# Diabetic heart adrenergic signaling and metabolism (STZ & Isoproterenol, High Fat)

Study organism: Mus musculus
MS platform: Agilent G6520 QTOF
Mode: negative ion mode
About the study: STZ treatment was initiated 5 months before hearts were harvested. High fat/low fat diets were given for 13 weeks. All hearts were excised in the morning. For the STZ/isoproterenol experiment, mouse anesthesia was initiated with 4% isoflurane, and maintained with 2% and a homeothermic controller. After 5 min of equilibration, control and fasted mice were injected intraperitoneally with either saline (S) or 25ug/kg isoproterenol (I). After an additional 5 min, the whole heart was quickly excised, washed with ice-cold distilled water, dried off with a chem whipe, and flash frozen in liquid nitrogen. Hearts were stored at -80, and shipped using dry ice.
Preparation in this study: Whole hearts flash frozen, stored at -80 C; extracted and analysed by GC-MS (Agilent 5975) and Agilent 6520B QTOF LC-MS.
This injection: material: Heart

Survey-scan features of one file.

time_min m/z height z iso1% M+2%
13.67 221.829 8.2e2 - - -
13.67 528.262 7.3e2 - - -
13.68 516.253 1.2e3 - - -
13.68 471.241 1.1e3 - - -
13.68 579.298 8.2e2 - - -
13.68 174.818 8.0e2 - - -
13.68 639.295 7.1e2 - - -
13.70 317.081 1.4e3 - - -
13.70 675.333 8.0e2 - - -
13.70 729.335 7.5e2 1 63 -
13.70 235.097 7.0e2 - - -
13.72 331.083 1.1e3 - - -
13.72 248.958 1.1e3 - - -
13.72 527.256 1.0e3 - - -
13.72 519.263 9.8e2 - - -
13.72 257.914 8.6e2 - - -
13.72 217.089 7.6e2 - - -
13.73 389.112 1.1e3 - - -
13.73 662.343 7.5e2 - - -
13.75 404.211 1.1e3 - - -
13.75 709.326 1.0e3 1 44 -
13.75 636.325 9.8e2 - - -
13.76 663.319 1.0e3 - - -
13.76 156.937 8.4e2 - - -
13.76 199.793 7.9e2 - - -
13.78 372.116 1.0e3 - - -
13.78 532.276 1.0e3 - - -
13.78 233.028 1.0e3 - - -
13.78 543.260 9.9e2 - - -
13.78 511.271 7.5e2 - - -
13.78 528.253 7.2e2 - - -
13.80 474.237 1.2e3 - - -
13.80 543.273 9.7e2 - - -
13.80 546.280 8.9e2 - - -
13.80 318.125 8.8e2 - - -
13.80 460.281 8.4e2 - - -
13.81 408.262 1.3e3 - - -
13.81 419.253 8.8e2 - - -
13.81 304.048 7.8e2 - - -
13.83 365.206 1.3e3 - - -
13.83 477.257 1.2e3 - - -
13.83 636.329 9.6e2 - - -
13.83 364.219 9.0e2 - - -
13.83 290.889 8.1e2 - - -
13.83 192.056 8.0e2 - - -
13.83 417.166 7.9e2 - - -
13.83 270.883 7.4e2 - - -
13.85 502.242 1.4e3 - - -
13.85 419.189 1.4e3 - - -
13.85 431.161 1.2e3 - - -
13.85 361.168 8.7e2 - - -
13.85 525.295 7.7e2 - - -
13.85 507.228 7.2e2 - - -
13.85 328.007 7.0e2 - - -
13.86 499.251 1.2e3 - - -
13.86 459.268 1.1e3 - - -
13.86 312.889 1.0e3 - - -
13.86 420.215 9.2e2 - - -
13.86 699.345 8.2e2 - - -
13.88 331.082 1.3e3 - - -
13.88 290.055 7.1e2 - - -
13.90 136.881 1.3e3 - - -
13.90 288.052 8.6e2 - - -
13.90 729.328 8.0e2 - - -
13.90 195.797 7.9e2 - - -
13.90 436.259 7.2e2 - - -
13.91 195.020 1.1e3 - - -
13.91 499.258 1.1e3 - - -
13.91 291.081 1.0e3 - - -
13.93 637.324 1.2e3 - - -
13.93 418.217 1.1e3 - - -
13.93 261.113 9.0e2 - - -
13.93 579.304 7.5e2 - - -
13.93 665.318 7.2e2 - - -
13.95 500.247 8.8e2 - - -
13.96 289.894 1.2e3 - - -
13.96 516.262 1.1e3 - - -
13.96 519.252 1.1e3 - - -
13.96 177.028 9.3e2 - - -
13.96 619.314 9.1e2 - - -
13.98 663.326 9.4e2 1 66 -
13.98 208.057 9.2e2 - - -
14.00 262.991 1.4e3 - - -
14.00 460.209 1.2e3 - - -
14.00 155.936 1.1e3 - - -
14.00 591.302 9.5e2 - - -
14.00 293.875 9.0e2 - - -
14.00 299.802 7.9e2 - - -
14.00 546.288 7.4e2 - - -
14.01 233.032 1.2e3 - - -
14.01 557.272 7.8e2 - - -
14.03 607.355 1.1e3 - - -
14.03 192.058 1.0e3 - - -
14.05 502.236 1.3e3 - - -
14.05 516.271 1.3e3 - - -
14.05 450.281 1.2e3 - - -
14.05 197.796 1.0e3 - - -
14.05 636.329 9.7e2 - - -
14.05 316.049 9.0e2 - - -
14.05 711.315 8.1e2 1 59 -
14.05 138.930 7.5e2 - - -
14.06 156.935 1.0e3 - - -
14.06 402.115 9.8e2 - - -
14.06 471.235 8.4e2 - - -
14.06 403.156 8.4e2 - - -
14.06 618.323 7.8e2 - - -
14.06 235.095 7.8e2 - - -
14.08 341.017 1.0e3 - - -
14.08 290.892 8.7e2 - - -
14.08 417.243 7.9e2 - - -
14.08 493.260 7.2e2 - - -
14.10 347.193 1.4e3 - - -
14.10 582.341 1.2e3 - - -
14.10 321.180 8.1e2 - - -
14.10 464.254 7.7e2 - - -
14.11 530.280 1.1e3 - - -
14.11 421.199 7.9e2 - - -
14.13 278.137 1.1e3 - - -
14.13 709.324 8.2e2 - - -
14.13 332.106 7.9e2 - - -
14.15 531.270 1.3e3 - - -
14.15 317.076 1.2e3 - - -
14.15 471.238 1.2e3 - - -
14.15 672.313 7.4e2 - - -
14.15 674.336 7.4e2 - - -
14.15 520.087 7.4e2 - - -
14.16 474.238 1.1e3 - - -
14.16 431.253 9.8e2 - - -
14.16 177.023 9.0e2 - - -
14.16 312.890 8.4e2 - - -
14.16 591.305 8.2e2 - - -
14.16 618.318 7.7e2 - - -
14.18 475.276 1.4e3 - - -
14.18 390.111 1.1e3 - - -
14.18 547.284 9.4e2 - - -
14.18 259.904 9.1e2 - - -
14.20 445.227 1.3e3 - - -
14.20 326.011 1.2e3 - - -
14.20 259.966 9.8e2 - - -
14.20 431.153 9.8e2 - - -
14.20 532.281 9.4e2 - - -
14.20 367.050 9.1e2 - - -
14.20 270.889 8.1e2 - - -
14.20 511.283 7.6e2 - - -
14.20 433.159 7.1e2 - - -
14.21 485.238 9.9e2 - - -
14.21 665.306 9.0e2 - - -
14.21 492.304 7.8e2 - - -
14.21 420.222 7.2e2 - - -
14.23 474.229 1.2e3 - - -
14.23 450.279 1.2e3 - - -
14.23 402.123 1.0e3 - - -
14.23 304.048 9.1e2 - - -
14.23 272.871 7.8e2 - - -
14.25 256.947 9.6e2 - - -
14.25 699.345 9.0e2 - - -
14.26 502.241 1.4e3 - - -
14.26 389.108 1.3e3 - - -
14.26 262.995 1.1e3 - - -
14.26 402.116 9.8e2 - - -
14.26 431.162 9.5e2 - - -
14.26 675.330 8.6e2 - - -
14.26 217.088 8.0e2 - - -
14.26 525.300 7.2e2 - - -
14.28 460.213 1.4e3 - - -
14.28 458.198 1.2e3 - - -
14.28 319.075 8.7e2 - - -
14.28 321.178 7.1e2 - - -
14.30 991.912 9.6e2 - - -
14.30 544.274 9.6e2 - - -
14.30 406.224 9.3e2 - - -
14.30 332.101 7.7e2 - - -
14.30 460.278 7.1e2 - - -
14.31 499.256 1.1e3 - - -
14.31 518.254 1.1e3 - - -
14.31 514.263 1.0e3 - - -
14.31 543.264 8.7e2 - - -
14.31 334.112 7.8e2 - - -
14.31 340.024 7.1e2 - - -
14.31 261.109 7.0e2 - - -
14.33 637.318 1.3e3 1 50 -
14.33 195.798 7.4e2 - - -
14.35 531.268 1.3e3 - - -
14.35 415.155 9.2e2 - - -
14.35 545.261 7.8e2 - - -
14.36 443.112 1.3e3 - - -
14.36 329.072 1.1e3 - - -
14.36 389.102 9.9e2 - - -
14.36 177.029 9.2e2 - - -
14.36 511.279 8.4e2 - - -
14.36 417.156 7.3e2 - - -
14.38 402.982 9.4e2 - - -
14.38 257.910 9.1e2 - - -
14.40 341.012 1.2e3 - - -
14.40 618.315 8.2e2 - - -
14.40 579.294 7.1e2 - - -
14.41 259.964 9.8e2 - - -
14.41 665.315 8.5e2 - - -
14.41 275.036 7.6e2 - - -
14.41 729.335 7.4e2 - - -
